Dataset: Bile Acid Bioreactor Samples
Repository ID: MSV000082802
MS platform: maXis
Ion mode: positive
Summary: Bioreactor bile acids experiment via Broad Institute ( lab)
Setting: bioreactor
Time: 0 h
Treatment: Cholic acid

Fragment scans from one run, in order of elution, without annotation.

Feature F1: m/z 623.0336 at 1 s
-----
1. 289.9439, 6
2. 331.9548, 10
3. 351.9579, 7
4. 393.9719, 21
5. 413.9761, 11
6. 415.9740, 14
7. 455.9862, 15
8. 457.9823, 6
9. 475.9926, 22
10. 477.9889, 37
11. 540.0051, 100
12. 541.0090, 10
13. 558.0167, 27
14. 623.0310, 97
-----

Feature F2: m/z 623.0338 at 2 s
-----
1. 331.9542, 9
2. 351.9586, 7
3. 393.9706, 17
4. 395.9693, 5
5. 413.9747, 11
6. 415.9728, 16
7. 455.9874, 16
8. 457.9833, 7
9. 475.9953, 20
10. 477.9886, 37
11. 540.0059, 100
12. 541.0085, 14
13. 558.0150, 31
14. 623.0298, 94
-----

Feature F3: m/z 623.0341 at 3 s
-----
1. 289.9423, 6
2. 331.9514, 10
3. 351.9597, 6
4. 393.9703, 20
5. 413.9766, 13
6. 415.9717, 12
7. 455.9875, 18
8. 457.9835, 6
9. 475.9941, 21
10. 477.9890, 38
11. 540.0061, 93
12. 541.0103, 13
13. 558.0153, 35
14. 623.0312, 100
-----

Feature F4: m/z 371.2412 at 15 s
-----
1. 98.0598, 3
2. 118.0853, 51
3. 119.0900, 4
4. 140.0680, 14
5. 166.1342, 4
6. 167.1174, 13
7. 191.0766, 6
8. 194.1281, 38
9. 195.1129, 100
10. 196.1153, 11
11. 220.1060, 4
12. 237.1340, 4
13. 254.1609, 64
14. 255.1622, 8
-----

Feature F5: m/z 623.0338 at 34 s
-----
1. 331.9528, 9
2. 351.9561, 8
3. 353.9518, 4
4. 393.9684, 18
5. 413.9765, 10
6. 415.9720, 15
7. 455.9855, 19
8. 457.9811, 6
9. 475.9885, 18
10. 477.9882, 37
11. 540.0045, 90
12. 541.0076, 11
13. 558.0152, 34
14. 623.0313, 100
-----

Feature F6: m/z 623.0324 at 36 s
-----
1. 289.9439, 7
2. 331.9537, 8
3. 351.9576, 7
4. 393.9702, 21
5. 413.9757, 13
6. 415.9728, 13
7. 455.9878, 20
8. 457.9818, 6
9. 475.9931, 18
10. 477.9876, 42
11. 540.0060, 100
12. 541.0076, 12
13. 558.0174, 33
14. 623.0326, 100
-----

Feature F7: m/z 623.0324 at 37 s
-----
1. 289.9409, 4
2. 331.9548, 9
3. 353.9602, 4
4. 393.9693, 14
5. 413.9774, 8
6. 415.9716, 12
7. 455.9866, 13
8. 457.9858, 5
9. 475.9943, 14
10. 477.9890, 30
11. 540.0057, 77
12. 541.0106, 10
13. 558.0174, 23
14. 623.0326, 100
-----

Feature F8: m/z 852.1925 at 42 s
-----
1. 86.0968, 9
2. 229.1544, 100
3. 230.1568, 13
4. 231.1696, 66
5. 232.1753, 9
6. 233.1522, 9
7. 622.0275, 12
8. 623.0340, 4
-----

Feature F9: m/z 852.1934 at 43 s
-----
1. 86.0972, 13
2. 187.1438, 3
3. 229.1542, 100
4. 230.1587, 12
5. 231.1698, 40
6. 232.1705, 5
7. 233.1485, 11
8. 622.0333, 11
9. 623.0275, 3
-----

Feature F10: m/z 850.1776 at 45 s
-----
1. 86.0962, 3
2. 183.1516, 2
3. 229.1547, 100
4. 230.1576, 14
5. 231.1690, 26
6. 232.1749, 3
7. 233.1494, 4
8. 622.0281, 5
-----

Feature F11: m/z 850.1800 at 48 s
-----
1. 86.0948, 5
2. 229.1549, 100
3. 230.1558, 11
4. 231.1703, 35
5. 232.1759, 3
6. 622.0306, 9
-----

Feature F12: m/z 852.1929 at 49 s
-----
1. 86.0958, 10
2. 185.1628, 3
3. 229.1550, 74
4. 230.1591, 5
5. 231.1704, 100
6. 232.1741, 13
7. 622.0278, 18
8. 623.0344, 4
-----

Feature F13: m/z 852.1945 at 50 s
-----
1. 86.0970, 7
2. 185.1640, 3
3. 229.1548, 34
4. 230.1570, 5
5. 231.1696, 100
6. 232.1726, 15
7. 622.0289, 25
-----

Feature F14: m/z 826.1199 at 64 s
-----
1. 146.0585, 3
2. 188.0703, 54
3. 189.0733, 4
4. 205.0975, 23
5. 206.1019, 3
6. 622.0284, 100
7. 623.0305, 9
8. 624.0281, 3
-----

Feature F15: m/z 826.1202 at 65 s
-----
1. 159.0924, 3
2. 188.0709, 57
3. 189.0742, 5
4. 205.0964, 21
5. 622.0283, 100
6. 623.0336, 12
-----

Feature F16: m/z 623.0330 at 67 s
-----
1. 289.9433, 6
2. 291.9407, 4
3. 331.9564, 8
4. 351.9617, 4
5. 393.9702, 14
6. 413.9786, 9
7. 415.9716, 12
8. 455.9895, 13
9. 475.9955, 16
10. 477.9902, 30
11. 540.0059, 87
12. 541.0133, 8
13. 558.0160, 29
14. 623.0312, 100
-----

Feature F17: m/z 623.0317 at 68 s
-----
1. 289.9420, 6
2. 331.9540, 10
3. 351.9620, 6
4. 393.9709, 19
5. 413.9771, 15
6. 415.9721, 15
7. 455.9881, 17
8. 457.9818, 6
9. 475.9949, 20
10. 477.9901, 40
11. 540.0063, 100
12. 541.0103, 15
13. 558.0162, 31
14. 623.0308, 95
-----

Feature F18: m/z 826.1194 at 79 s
-----
1. 146.0592, 2
2. 188.0706, 45
3. 189.0731, 5
4. 205.0975, 19
5. 206.1010, 2
6. 622.0294, 100
7. 623.0314, 13
8. 624.0358, 2
-----

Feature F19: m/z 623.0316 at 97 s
-----
1. 289.9452, 6
2. 331.9563, 10
3. 351.9617, 8
4. 393.9733, 22
5. 413.9773, 11
6. 415.9731, 10
7. 455.9887, 14
8. 457.9857, 5
9. 475.9967, 19
10. 477.9911, 35
11. 540.0079, 86
12. 541.0098, 12
13. 558.0169, 32
14. 623.0346, 100
-----

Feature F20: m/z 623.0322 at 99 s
-----
1. 289.9464, 7
2. 331.9549, 13
3. 351.9635, 7
4. 393.9727, 23
5. 413.9820, 14
6. 415.9764, 13
7. 455.9917, 21
8. 457.9865, 7
9. 475.9988, 18
10. 477.9942, 44
11. 478.9986, 6
12. 540.0128, 100
13. 541.0189, 14
14. 558.0255, 28
-----

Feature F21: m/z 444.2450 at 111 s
-----
1. 115.0852, 6
2. 120.0902, 6
3. 130.0510, 14
4. 147.0756, 97
5. 148.0790, 8
6. 173.1311, 40
7. 174.1264, 7
8. 199.1048, 6
9. 201.1195, 5
10. 226.1200, 7
11. 227.0246, 5
12. 227.1040, 14
13. 244.1287, 100
14. 245.1284, 9
-----

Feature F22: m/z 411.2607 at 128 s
-----
1. 109.1004, 3
2. 112.0227, 2
3. 114.1044, 3
4. 116.0713, 34
5. 117.0712, 4
6. 120.0835, 2
7. 171.1543, 14
8. 192.0343, 2
9. 199.1519, 5
10. 207.1573, 3
11. 209.0936, 2
12. 213.1246, 100
13. 214.1286, 5
14. 256.0836, 2
-----

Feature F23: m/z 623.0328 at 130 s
-----
1. 289.9426, 6
2. 331.9534, 7
3. 351.9579, 9
4. 393.9706, 20
5. 413.9747, 11
6. 415.9712, 15
7. 455.9864, 22
8. 457.9850, 6
9. 475.9933, 20
10. 477.9894, 36
11. 540.0058, 100
12. 541.0108, 12
13. 558.0165, 31
14. 623.0322, 93
-----

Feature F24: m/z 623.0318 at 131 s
-----
1. 289.9452, 6
2. 331.9529, 10
3. 351.9610, 9
4. 393.9706, 19
5. 413.9762, 10
6. 415.9715, 16
7. 455.9852, 18
8. 457.9820, 8
9. 475.9948, 17
10. 477.9896, 42
11. 540.0072, 88
12. 541.0119, 8
13. 558.0162, 33
14. 623.0319, 100
-----

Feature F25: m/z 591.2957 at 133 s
-----
1. 110.0728, 11
2. 138.0646, 7
3. 148.0649, 13
4. 185.0936, 30
5. 202.0513, 9
6. 203.1016, 8
7. 219.0938, 8
8. 223.1610, 21
9. 235.0949, 7
10. 251.1483, 18
11. 332.1472, 100
12. 333.1570, 14
13. 348.1230, 8
14. 591.2982, 24
-----

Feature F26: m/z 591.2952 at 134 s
-----
1. 110.0701, 17
2. 185.0920, 31
3. 217.1143, 7
4. 223.1585, 25
5. 235.0924, 20
6. 236.0933, 9
7. 240.1344, 8
8. 251.1503, 27
9. 332.1443, 100
10. 333.1511, 22
11. 359.1548, 11
12. 379.2088, 13
13. 431.2211, 9
14. 591.2944, 26
-----

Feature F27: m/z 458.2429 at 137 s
-----
1. 86.0990, 12
2. 130.0505, 7
3. 181.0949, 14
4. 185.1737, 12
5. 192.0299, 9
6. 203.1031, 100
7. 205.0903, 9
8. 215.1391, 32
9. 229.0988, 9
10. 230.1143, 14
11. 236.1438, 7
12. 241.0871, 9
13. 242.1524, 7
14. 245.1120, 20
-----

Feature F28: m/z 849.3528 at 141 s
-----
1. 229.1555, 100
2. 230.1548, 13
3. 231.0974, 16
4. 244.0916, 13
5. 245.0767, 33
6. 262.1008, 32
7. 346.1242, 12
8. 358.1507, 14
9. 375.1836, 19
10. 475.1667, 32
11. 576.8017, 13
12. 588.2543, 31
13. 716.3263, 20
14. 849.3436, 34
-----

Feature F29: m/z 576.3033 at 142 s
-----
1. 110.0708, 5
2. 155.0938, 6
3. 217.1192, 23
4. 235.1172, 5
5. 245.1292, 4
6. 266.1246, 16
7. 314.1713, 100
8. 315.1732, 17
9. 316.1767, 4
10. 363.1763, 12
11. 419.7177, 4
12. 500.2361, 7
13. 573.3159, 12
14. 576.3014, 9
-----

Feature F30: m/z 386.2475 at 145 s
-----
1. 110.0710, 100
2. 155.0934, 40
3. 166.0608, 14
4. 169.1342, 16
5. 181.0960, 14
6. 183.1486, 87
7. 189.1242, 22
8. 207.1202, 14
9. 211.1431, 25
10. 217.1156, 18
11. 235.1193, 18
12. 249.0979, 28
13. 266.1250, 38
14. 286.1744, 22
-----

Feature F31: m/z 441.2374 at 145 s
-----
1. 102.0543, 12
2. 116.0692, 32
3. 169.1332, 63
4. 197.1288, 53
5. 199.1067, 8
6. 215.1353, 9
7. 217.1165, 10
8. 227.1034, 100
9. 230.1197, 10
10. 244.1313, 13
11. 266.1195, 8
12. 324.1481, 10
13. 326.1705, 31
14. 363.1716, 10
-----

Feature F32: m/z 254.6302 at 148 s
-----
1. 84.0467, 6
2. 86.0956, 13
3. 93.0467, 8
4. 110.0708, 100
5. 111.0734, 13
6. 141.0681, 11
7. 155.9718, 8
8. 156.0772, 7
9. 165.0583, 7
10. 166.0624, 10
11. 184.9987, 6
12. 210.0581, 24
13. 211.0595, 7
14. 227.1156, 19
-----

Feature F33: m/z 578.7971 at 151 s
-----
1. 199.1105, 7
2. 215.1381, 7
3. 217.1186, 100
4. 229.1549, 11
5. 244.1303, 10
6. 245.1315, 6
7. 314.1699, 42
8. 315.1772, 9
9. 332.1299, 7
10. 376.1905, 10
11. 429.2218, 9
12. 576.2936, 9
13. 577.2751, 13
14. 578.7933, 10
-----

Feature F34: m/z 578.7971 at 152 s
-----
1. 217.1194, 100
2. 218.1228, 10
3. 226.1135, 6
4. 235.1231, 6
5. 244.1258, 5
6. 245.1307, 11
7. 266.1265, 5
8. 314.1690, 29
9. 315.1736, 8
10. 428.2128, 6
11. 469.2050, 7
12. 575.2812, 6
13. 576.2790, 6
14. 578.7945, 7
-----

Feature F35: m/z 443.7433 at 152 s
-----
1. 86.0978, 14
2. 167.1175, 16
3. 201.1227, 18
4. 207.1253, 14
5. 213.1219, 15
6. 217.1190, 100
7. 229.1565, 14
8. 235.1196, 72
9. 236.1210, 17
10. 296.1593, 12
11. 314.1719, 67
12. 363.1781, 43
13. 364.1853, 17
14. 391.1763, 14
-----

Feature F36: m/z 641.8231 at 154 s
-----
1. 147.0785, 10
2. 217.1212, 23
3. 235.1161, 8
4. 244.1725, 8
5. 254.1533, 10
6. 269.1043, 8
7. 314.1714, 100
8. 315.1686, 12
9. 326.1832, 10
10. 358.1669, 9
11. 469.1210, 8
12. 573.3105, 10
13. 582.7338, 8
14. 641.8190, 14
-----

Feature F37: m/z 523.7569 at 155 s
-----
1. 102.0542, 6
2. 129.1013, 8
3. 133.0591, 7
4. 182.0820, 6
5. 183.1508, 5
6. 211.1493, 6
7. 217.1179, 100
8. 218.1204, 14
9. 227.1127, 6
10. 244.1291, 10
11. 245.1131, 10
12. 296.1602, 8
13. 314.1699, 79
14. 315.1744, 9
-----

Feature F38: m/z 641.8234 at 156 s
-----
1. 217.1177, 12
2. 244.1317, 3
3. 269.1057, 13
4. 270.1085, 3
5. 314.1713, 100
6. 315.1732, 18
7. 316.1798, 5
8. 332.1412, 3
9. 363.1762, 4
10. 397.1652, 8
11. 398.1720, 3
12. 524.3102, 4
13. 573.3113, 4
14. 641.8227, 10
-----

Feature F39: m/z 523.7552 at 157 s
-----
1. 129.1053, 8
2. 133.0601, 10
3. 183.1510, 9
4. 199.1051, 8
5. 201.1261, 18
6. 213.1260, 6
7. 217.1183, 100
8. 218.1221, 10
9. 229.1174, 15
10. 244.0918, 20
11. 244.1230, 11
12. 245.1115, 30
13. 314.1695, 38
14. 315.1682, 7
-----

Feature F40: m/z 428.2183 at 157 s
-----
1. 101.0699, 40
2. 110.0708, 50
3. 166.0619, 25
4. 183.1482, 56
5. 217.1178, 100
6. 235.1191, 44
7. 241.1106, 28
8. 266.1256, 38
9. 269.1063, 92
10. 296.1588, 41
11. 314.1723, 33
12. 363.1764, 52
13. 380.1688, 27
14. 397.1636, 60
-----

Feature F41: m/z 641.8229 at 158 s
-----
1. 101.0690, 4
2. 166.0587, 4
3. 199.1080, 7
4. 217.1214, 16
5. 218.1282, 5
6. 269.1053, 9
7. 314.1703, 100
8. 315.1714, 17
9. 328.2242, 4
10. 363.1747, 5
11. 380.1942, 4
12. 397.1660, 4
13. 573.3113, 4
14. 639.3365, 4
-----

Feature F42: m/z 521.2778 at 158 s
-----
1. 129.1020, 10
2. 133.0613, 9
3. 199.1071, 8
4. 201.1221, 26
5. 217.1191, 100
6. 218.1212, 11
7. 229.1182, 22
8. 231.0962, 7
9. 244.0911, 11
10. 244.1310, 11
11. 245.1130, 45
12. 246.1157, 8
13. 314.1719, 16
14. 490.2870, 6
-----

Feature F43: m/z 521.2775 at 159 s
-----
1. 129.1001, 13
2. 133.0613, 6
3. 199.1101, 5
4. 201.1221, 20
5. 217.1180, 100
6. 218.1198, 7
7. 229.1183, 19
8. 244.0921, 13
9. 244.1265, 6
10. 245.1140, 38
11. 246.1145, 4
12. 314.1705, 4
13. 358.1617, 6
14. 443.2131, 8
-----

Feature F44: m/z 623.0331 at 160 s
-----
1. 289.9431, 6
2. 331.9561, 11
3. 351.9594, 8
4. 353.9577, 5
5. 393.9706, 23
6. 413.9743, 15
7. 415.9724, 16
8. 455.9878, 22
9. 475.9943, 21
10. 477.9897, 40
11. 540.0057, 100
12. 541.0100, 15
13. 558.0179, 37
14. 623.0312, 100
-----

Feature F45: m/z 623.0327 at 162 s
-----
1. 287.9484, 4
2. 331.9557, 7
3. 351.9609, 9
4. 393.9703, 19
5. 413.9776, 13
6. 415.9742, 11
7. 455.9872, 18
8. 457.9873, 5
9. 475.9929, 15
10. 477.9893, 34
11. 540.0067, 92
12. 541.0144, 15
13. 558.0150, 32
14. 623.0342, 100
-----

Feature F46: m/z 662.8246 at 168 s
-----
1. 116.0690, 23
2. 203.1036, 92
3. 215.1386, 100
4. 217.1134, 23
5. 231.0966, 76
6. 244.1300, 50
7. 245.0757, 23
8. 253.1290, 24
9. 279.0942, 24
10. 314.1717, 100
11. 346.1262, 49
12. 385.2432, 62
13. 475.1761, 28
14. 662.8251, 38
-----

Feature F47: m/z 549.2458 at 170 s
-----
1. 147.0757, 6
2. 183.1490, 9
3. 211.1440, 15
4. 229.1541, 55
5. 230.1579, 5
6. 241.0814, 8
7. 244.1286, 100
8. 258.1078, 5
9. 310.2122, 6
10. 343.1963, 5
11. 369.1419, 9
12. 440.2493, 4
13. 483.1801, 4
14. 501.1974, 4
-----

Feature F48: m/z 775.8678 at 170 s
-----
1. 229.1164, 24
2. 230.1124, 36
3. 231.1197, 16
4. 244.1279, 13
5. 314.1708, 100
6. 315.1738, 12
7. 338.1335, 13
8. 385.2477, 13
9. 455.2107, 13
10. 504.2403, 14
11. 543.2859, 17
12. 605.2926, 19
13. 772.3922, 12
14. 775.8779, 12
-----

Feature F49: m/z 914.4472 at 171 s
-----
1. 217.1184, 19
2. 344.1814, 8
3. 355.1614, 5
4. 356.1583, 6
5. 468.2428, 7
6. 567.2297, 4
7. 585.2495, 11
8. 631.3327, 5
9. 670.3255, 5
10. 680.3328, 6
11. 698.3344, 50
12. 699.3395, 33
13. 700.3334, 6
14. 914.4462, 100
-----

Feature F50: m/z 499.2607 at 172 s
-----
1. 195.1161, 7
2. 199.1085, 10
3. 217.1171, 100
4. 218.1252, 8
5. 266.1260, 11
6. 296.1614, 8
7. 314.1709, 94
8. 315.1734, 17
9. 346.1514, 15
10. 363.1793, 16
11. 364.1807, 7
12. 446.2130, 15
13. 474.2082, 57
14. 475.2182, 24
-----

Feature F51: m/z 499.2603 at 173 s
-----
1. 110.0707, 9
2. 199.1076, 10
3. 217.1177, 86
4. 218.1186, 7
5. 266.1242, 9
6. 296.1585, 13
7. 314.1697, 100
8. 315.1756, 16
9. 328.6805, 7
10. 346.1493, 19
11. 363.1747, 17
12. 446.2138, 20
13. 474.2090, 74
14. 475.2149, 16
-----

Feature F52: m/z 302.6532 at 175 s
-----
1. 84.0430, 16
2. 116.0696, 31
3. 119.0482, 17
4. 120.0825, 10
5. 128.1066, 8
6. 136.0758, 100
7. 137.0703, 7
8. 146.0303, 8
9. 169.1345, 27
10. 188.1072, 8
11. 197.1272, 10
12. 233.1265, 15
13. 234.1323, 22
14. 261.1239, 18
-----

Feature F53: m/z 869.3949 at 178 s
-----
1. 227.1020, 14
2. 296.1267, 21
3. 324.1547, 53
4. 325.1611, 11
5. 348.1797, 11
6. 393.1762, 16
7. 437.2440, 20
8. 522.2164, 100
9. 523.2227, 29
10. 607.3071, 14
11. 635.3016, 46
12. 636.3054, 21
13. 670.3441, 25
14. 671.3300, 46
-----

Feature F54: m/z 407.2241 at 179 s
-----
1. 159.0770, 26
2. 183.1490, 83
3. 187.0722, 34
4. 197.1268, 9
5. 199.1102, 17
6. 211.1442, 51
7. 215.1375, 22
8. 217.1186, 100
9. 218.1219, 10
10. 244.1292, 18
11. 294.1852, 12
12. 312.1901, 25
13. 318.1667, 10
14. 383.1928, 12
-----

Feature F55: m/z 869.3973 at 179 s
-----
1. 296.1234, 20
2. 324.1541, 62
3. 347.1913, 11
4. 393.1793, 12
5. 437.2411, 16
6. 522.2176, 100
7. 523.2219, 19
8. 607.3093, 20
9. 635.3016, 55
10. 636.3052, 18
11. 670.3406, 46
12. 671.3333, 30
13. 850.3903, 16
14. 851.4019, 12
-----

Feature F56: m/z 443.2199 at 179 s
-----
1. 110.0735, 36
2. 116.0697, 30
3. 129.1030, 15
4. 155.0906, 10
5. 181.0621, 12
6. 197.1266, 24
7. 215.1401, 18
8. 217.1179, 100
9. 218.1203, 10
10. 229.1546, 11
11. 230.1095, 10
12. 263.1369, 13
13. 266.1608, 15
14. 377.1909, 13
-----

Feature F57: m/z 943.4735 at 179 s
-----
1. 214.1185, 9
2. 230.1150, 8
3. 284.1245, 19
4. 397.2092, 33
5. 496.2743, 23
6. 497.2303, 8
7. 610.3234, 20
8. 625.3189, 13
9. 709.3934, 15
10. 730.3614, 100
11. 731.3654, 31
12. 732.3624, 10
13. 838.4290, 12
14. 943.4730, 74
-----

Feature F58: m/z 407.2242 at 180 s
-----
1. 130.0505, 14
2. 147.0752, 26
3. 159.0773, 32
4. 183.1475, 85
5. 187.0695, 28
6. 199.1068, 17
7. 211.1444, 43
8. 215.1418, 15
9. 216.1187, 17
10. 217.1179, 100
11. 244.1285, 23
12. 262.1367, 14
13. 312.1899, 41
14. 359.1962, 17
-----

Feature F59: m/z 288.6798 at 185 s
-----
1. 107.0653, 6
2. 110.0720, 100
3. 116.0705, 27
4. 117.0769, 6
5. 138.0677, 7
6. 155.0869, 5
7. 170.0651, 9
8. 178.1341, 58
9. 179.1365, 7
10. 198.0589, 4
11. 206.1308, 6
12. 223.1547, 54
13. 224.1599, 7
14. 251.1527, 20
-----

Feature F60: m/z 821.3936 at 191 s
-----
1. 229.1549, 39
2. 230.1134, 34
3. 244.1313, 26
4. 245.1127, 100
5. 246.1157, 21
6. 249.1254, 14
7. 279.1331, 44
8. 489.2380, 65
9. 490.2399, 21
10. 491.2426, 20
11. 504.2632, 17
12. 524.2643, 14
13. 749.3522, 15
14. 767.3524, 18
-----

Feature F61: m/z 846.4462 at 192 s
-----
1. 229.1536, 15
2. 230.1119, 100
3. 231.1136, 14
4. 351.1531, 11
5. 434.2266, 14
6. 464.2348, 20
7. 500.2650, 15
8. 527.2790, 12
9. 533.2988, 21
10. 545.2976, 11
11. 563.3071, 43
12. 564.3093, 11
13. 581.3166, 12
14. 599.3268, 11
-----

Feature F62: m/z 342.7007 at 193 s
-----
1. 86.0963, 20
2. 102.0551, 5
3. 133.0605, 8
4. 183.1481, 7
5. 185.1646, 5
6. 197.1283, 6
7. 211.1439, 5
8. 213.0863, 32
9. 214.0907, 4
10. 215.1387, 95
11. 216.1420, 13
12. 230.1125, 22
13. 243.1338, 100
14. 244.1366, 11
-----

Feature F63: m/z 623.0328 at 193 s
-----
1. 229.1553, 7
2. 230.1126, 6
3. 244.1294, 5
4. 331.9563, 6
5. 393.9695, 16
6. 413.9764, 10
7. 415.9719, 13
8. 455.9879, 15
9. 475.9929, 14
10. 477.9895, 34
11. 540.0062, 80
12. 541.0103, 12
13. 558.0175, 21
14. 623.0327, 100
-----

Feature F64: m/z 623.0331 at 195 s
-----
1. 110.0702, 5
2. 331.9527, 10
3. 393.9696, 15
4. 413.9753, 10
5. 415.9705, 12
6. 455.9873, 13
7. 475.9946, 16
8. 477.9870, 31
9. 478.9925, 5
10. 540.0049, 93
11. 541.0062, 10
12. 558.0168, 29
13. 621.3331, 4
14. 623.0289, 100
-----

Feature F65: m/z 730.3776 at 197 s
-----
1. 217.1329, 40
2. 245.1170, 100
3. 246.1158, 12
4. 284.1254, 25
5. 339.2017, 10
6. 358.2108, 18
7. 397.2089, 15
8. 486.2710, 29
9. 487.2701, 11
10. 489.2316, 16
11. 514.2852, 34
12. 515.2878, 19
13. 560.2712, 10
14. 730.3757, 18
-----

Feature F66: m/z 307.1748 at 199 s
-----
1. 84.0781, 4
2. 86.9913, 4
3. 89.0611, 11
4. 100.0221, 23
5. 102.0164, 5
6. 105.0011, 5
7. 110.0647, 7
8. 138.0921, 4
9. 146.0259, 100
10. 147.0303, 32
11. 148.0246, 5
12. 155.1177, 4
13. 156.1020, 5
14. 166.0550, 4
-----

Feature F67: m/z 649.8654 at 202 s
-----
1. 120.0819, 12
2. 133.0858, 49
3. 177.1135, 28
4. 221.1358, 16
5. 226.1178, 12
6. 230.1135, 100
7. 231.1169, 14
8. 244.1278, 17
9. 266.1252, 17
10. 323.1724, 27
11. 331.1592, 21
12. 428.2144, 59
13. 429.2180, 26
14. 635.3841, 46
-----

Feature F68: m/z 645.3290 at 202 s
-----
1. 120.0816, 33
2. 195.1137, 41
3. 217.1355, 29
4. 226.1192, 38
5. 256.1434, 25
6. 266.1241, 31
7. 278.1506, 38
8. 284.1355, 26
9. 296.1617, 33
10. 331.1620, 39
11. 340.1328, 60
12. 343.1986, 30
13. 363.1762, 34
14. 428.2164, 100
-----

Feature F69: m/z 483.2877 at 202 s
-----
1. 183.1479, 14
2. 195.1102, 2
3. 211.1450, 13
4. 212.1467, 2
5. 215.1387, 100
6. 216.1431, 13
7. 230.1092, 3
8. 308.1969, 10
9. 316.1845, 4
10. 365.2188, 3
11. 391.2326, 2
12. 409.2396, 5
13. 421.2799, 3
14. 440.2523, 3
-----

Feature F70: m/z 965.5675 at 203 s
-----
1. 229.1558, 9
2. 230.1155, 17
3. 331.1617, 6
4. 428.2134, 21
5. 440.2538, 5
6. 511.1248, 5
7. 522.3168, 7
8. 580.2862, 4
9. 650.3878, 5
10. 733.4261, 4
11. 751.4319, 25
12. 752.4364, 7
13. 947.5439, 5
14. 965.5701, 100
-----

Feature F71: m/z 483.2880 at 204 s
-----
1. 86.0962, 4
2. 183.1498, 15
3. 195.1125, 3
4. 211.1448, 12
5. 215.1382, 100
6. 216.1417, 9
7. 230.1116, 3
8. 308.1950, 8
9. 312.1904, 4
10. 316.1832, 6
11. 391.2325, 4
12. 409.2426, 4
13. 421.2832, 4
14. 440.2524, 3
-----

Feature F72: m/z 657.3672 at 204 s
-----
1. 186.1230, 3
2. 201.1190, 4
3. 217.1311, 6
4. 229.1565, 5
5. 230.1142, 3
6. 244.1302, 4
7. 245.1159, 11
8. 326.2091, 6
9. 357.2103, 5
10. 391.2137, 4
11. 427.2573, 7
12. 461.2421, 6
13. 655.3227, 4
14. 657.3663, 100
-----

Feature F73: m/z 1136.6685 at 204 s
-----
1. 226.1194, 4
2. 229.1488, 7
3. 230.1221, 7
4. 313.1821, 5
5. 326.1768, 4
6. 439.2827, 6
7. 566.3619, 5
8. 599.3275, 4
9. 738.4171, 5
10. 809.4922, 4
11. 907.5555, 8
12. 908.5759, 9
13. 1054.4440, 4
14. 1136.6735, 100
-----

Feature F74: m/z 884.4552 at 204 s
-----
1. 227.1035, 5
2. 229.0975, 6
3. 229.1586, 7
4. 230.1151, 21
5. 342.1845, 8
6. 466.2270, 6
7. 472.2364, 6
8. 516.2831, 22
9. 517.2787, 5
10. 597.2630, 10
11. 598.2695, 6
12. 710.3546, 20
13. 711.3486, 9
14. 884.4548, 100
-----

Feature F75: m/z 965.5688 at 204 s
-----
1. 230.1096, 10
2. 308.1912, 5
3. 316.1861, 4
4. 428.2156, 11
5. 429.2089, 4
6. 522.3268, 4
7. 523.3475, 4
8. 527.2777, 4
9. 643.3231, 4
10. 650.3767, 5
11. 733.4203, 7
12. 751.4343, 16
13. 752.4286, 9
14. 965.5662, 100
-----

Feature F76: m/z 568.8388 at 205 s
-----
1. 129.1027, 3
2. 133.0592, 2
3. 213.0872, 10
4. 226.1182, 4
5. 228.1691, 2
6. 230.1134, 100
7. 231.1164, 11
8. 329.1825, 3
9. 339.2026, 5
10. 468.2442, 8
11. 469.2479, 2
-----

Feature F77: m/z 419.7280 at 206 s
-----
1. 133.0624, 8
2. 155.0804, 30
3. 183.1488, 38
4. 211.1449, 6
5. 213.0870, 25
6. 217.1311, 29
7. 230.1131, 100
8. 240.1698, 16
9. 245.1280, 19
10. 252.1354, 16
11. 337.2232, 49
12. 338.2260, 6
13. 365.2167, 18
14. 399.2024, 21
-----

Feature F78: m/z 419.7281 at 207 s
-----
1. 133.0594, 9
2. 155.0817, 29
3. 183.1491, 38
4. 213.0865, 27
5. 217.1334, 29
6. 218.1368, 8
7. 230.1145, 100
8. 231.1164, 10
9. 240.1707, 10
10. 245.1277, 19
11. 252.1348, 21
12. 337.2229, 41
13. 365.2208, 16
14. 399.2017, 19
-----

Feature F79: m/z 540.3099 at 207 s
-----
1. 141.1027, 3
2. 155.1172, 7
3. 183.1122, 8
4. 200.1391, 64
5. 201.1413, 7
6. 215.1388, 100
7. 216.1414, 9
8. 228.1330, 14
9. 230.1147, 3
10. 308.1949, 9
11. 316.1877, 8
12. 391.2338, 5
13. 409.2448, 6
14. 537.3018, 9
-----

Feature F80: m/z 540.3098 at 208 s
-----
1. 86.0966, 4
2. 155.1171, 8
3. 183.1120, 8
4. 200.1392, 65
5. 201.1410, 7
6. 215.1386, 100
7. 216.1404, 13
8. 228.1341, 17
9. 230.1127, 3
10. 308.1953, 10
11. 316.1855, 9
12. 391.2357, 4
13. 409.2421, 7
14. 537.3039, 9
-----

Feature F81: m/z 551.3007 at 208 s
-----
1. 155.1170, 9
2. 183.1123, 7
3. 186.1221, 5
4. 200.1380, 78
5. 201.1423, 5
6. 211.1450, 6
7. 215.1375, 21
8. 222.1196, 4
9. 228.1331, 15
10. 229.1521, 28
11. 326.2056, 100
12. 327.2098, 8
13. 437.7325, 12
14. 438.2376, 5
-----

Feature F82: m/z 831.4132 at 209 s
-----
1. 212.1023, 87
2. 226.1538, 20
3. 229.1038, 19
4. 229.1531, 100
5. 230.1142, 26
6. 244.1320, 24
7. 245.1150, 19
8. 341.2163, 14
9. 345.2123, 20
10. 346.2099, 14
11. 422.2429, 15
12. 440.2479, 98
13. 441.2510, 33
14. 831.4051, 20
-----

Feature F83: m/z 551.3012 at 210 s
-----
1. 155.1185, 5
2. 186.1230, 5
3. 200.1382, 48
4. 201.1313, 7
5. 211.1416, 3
6. 215.1385, 16
7. 228.1335, 19
8. 229.1529, 21
9. 244.1262, 9
10. 250.1133, 5
11. 326.2067, 100
12. 327.2068, 13
13. 437.7389, 9
14. 438.2373, 8
-----

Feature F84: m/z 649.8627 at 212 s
-----
1. 120.0816, 18
2. 212.1385, 13
3. 213.0879, 10
4. 226.1176, 17
5. 229.1555, 14
6. 230.1130, 100
7. 231.1143, 11
8. 244.1293, 32
9. 323.1734, 17
10. 331.1652, 25
11. 428.2120, 71
12. 429.2201, 18
13. 440.2534, 11
14. 628.3010, 8
-----

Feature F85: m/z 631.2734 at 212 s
-----
1. 130.0540, 5
2. 147.0751, 6
3. 183.0903, 7
4. 183.1505, 15
5. 184.0751, 26
6. 186.1241, 5
7. 211.1398, 8
8. 229.0967, 100
9. 229.1543, 7
10. 230.1021, 9
11. 241.0801, 14
12. 244.1326, 5
13. 258.1061, 24
14. 276.1199, 6
-----

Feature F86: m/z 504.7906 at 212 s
-----
1. 133.0602, 3
2. 169.1322, 3
3. 197.1281, 5
4. 213.0871, 15
5. 215.1385, 5
6. 226.1186, 12
7. 229.1517, 2
8. 230.1137, 100
9. 231.1164, 10
10. 325.1853, 7
11. 339.2033, 9
12. 438.2689, 5
13. 468.2449, 12
14. 469.2476, 3
-----

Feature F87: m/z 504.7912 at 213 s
-----
1. 133.0609, 5
2. 169.1331, 4
3. 197.1273, 5
4. 198.1274, 3
5. 213.0875, 18
6. 215.1391, 7
7. 226.1190, 15
8. 230.1131, 100
9. 231.1161, 12
10. 325.1878, 8
11. 339.2027, 9
12. 438.2697, 6
13. 468.2453, 14
14. 469.2450, 5
-----

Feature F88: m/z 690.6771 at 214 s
-----
1. 120.0817, 22
2. 186.1196, 13
3. 212.1440, 12
4. 226.1196, 22
5. 229.1514, 17
6. 230.1142, 23
7. 244.1273, 74
8. 323.1675, 26
9. 326.2027, 14
10. 331.1628, 23
11. 428.2142, 100
12. 429.2216, 18
13. 439.2843, 15
14. 440.2471, 11
-----

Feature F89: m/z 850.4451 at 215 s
-----
1. 229.1346, 31
2. 230.1131, 42
3. 257.1292, 49
4. 349.2190, 26
5. 377.2231, 19
6. 394.1652, 24
7. 411.2018, 14
8. 428.2097, 17
9. 508.2498, 17
10. 593.3421, 25
11. 594.3452, 16
12. 621.3446, 39
13. 622.3408, 23
14. 850.4483, 100
-----

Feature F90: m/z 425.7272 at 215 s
-----
1. 86.0990, 11
2. 129.1016, 14
3. 130.0625, 9
4. 132.0792, 19
5. 167.0819, 10
6. 201.1372, 31
7. 213.0885, 10
8. 227.0982, 8
9. 229.1317, 36
10. 229.1508, 28
11. 230.1128, 100
12. 244.1277, 12
13. 257.1296, 78
14. 411.2030, 35
-----

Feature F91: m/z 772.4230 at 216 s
-----
1. 213.1619, 9
2. 215.1374, 8
3. 217.1343, 27
4. 230.1125, 10
5. 244.1320, 10
6. 245.1142, 100
7. 246.1157, 15
8. 247.1214, 6
9. 344.1794, 6
10. 360.1967, 7
11. 428.2205, 5
12. 489.2342, 27
13. 490.2424, 9
14. 560.2768, 6
-----
